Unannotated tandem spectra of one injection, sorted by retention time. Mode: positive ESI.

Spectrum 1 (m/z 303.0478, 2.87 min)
strong (>30%): 259.9930 261.9915 303.0479
medium (5-30%): 137.0618 180.0690 181.0744 182.0847 260.9962 262.9973
weak (<5%): 167.0917

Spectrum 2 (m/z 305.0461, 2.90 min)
strong (>30%): 259.9937 261.9908 303.0480 305.0457
medium (5-30%): 182.0836 260.9983 262.9956
weak (<5%): 181.0758 289.0106 303.1242

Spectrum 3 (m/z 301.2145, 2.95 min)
strong (>30%): 259.9933
medium (5-30%): 181.0744 182.0836 260.9998 261.9914
weak (<5%): 160.1078 161.0919 246.9871 272.9967 299.1483

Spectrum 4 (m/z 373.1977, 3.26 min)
strong (>30%): 358.2196
medium (5-30%): 105.0700 326.1838 343.1843
weak (<5%): 99.0272 117.0688 129.0680 142.0776 143.0865 155.0840

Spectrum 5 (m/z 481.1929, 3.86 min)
strong (>30%): 184.0418 481.1911
medium (5-30%): 157.0790 166.0342 183.0565 269.0372 292.1497 334.1946 419.1909 463.1847

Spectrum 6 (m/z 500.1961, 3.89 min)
strong (>30%): 319.0684 374.1875 375.1934 401.1973 402.1559 459.1875 460.1925 500.1999
medium (5-30%): 276.0399 386.1917

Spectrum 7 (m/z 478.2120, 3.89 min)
strong (>30%): 134.0963 184.0424 260.1270
medium (5-30%): 135.1011 140.0521 232.1325 261.1314 314.0586 399.2123 463.1845

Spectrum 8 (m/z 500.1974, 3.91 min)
strong (>30%): 402.1611 500.1971
medium (5-30%): 254.1158 296.0843 310.1000 311.1031 374.1878 379.8832 403.1608 459.1838

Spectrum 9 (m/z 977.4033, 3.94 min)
strong (>30%): 402.1596 500.1948 501.1985
medium (5-30%): 311.0937 403.1675 500.1410 502.1962
weak (<5%): 403.1284 501.3159 503.1813

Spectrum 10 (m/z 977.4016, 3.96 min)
strong (>30%): 402.1603 500.1965 501.2000
medium (5-30%): 403.1678 404.1601 502.1962 503.1978
weak (<5%): 500.1274

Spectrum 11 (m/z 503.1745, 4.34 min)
strong (>30%): 503.1721
medium (5-30%): 217.1273 275.1153 277.0562 374.1853 387.1976 401.1962 459.1811 460.1859 500.2010

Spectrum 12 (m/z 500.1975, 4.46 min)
strong (>30%): 500.1968
medium (5-30%): 296.0843 296.1223
weak (<5%): 156.0803 161.0896 254.1122 281.0753 294.1360 366.1680 482.1862

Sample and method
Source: Alcyonacea (coral)
Instrument: maXis 4G
Study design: Extracts of coral samples and some cyanobacterial collections were profiled by LC-MS/MS for a GNPS molecular networking survey.
Preparation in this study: Extracts analysed on a maXis 4G Q-TOF mass spectrometer.
Sample: method: maXis 4G, LC-MS/MS; material: coral extract
Project: SIO coral
Repository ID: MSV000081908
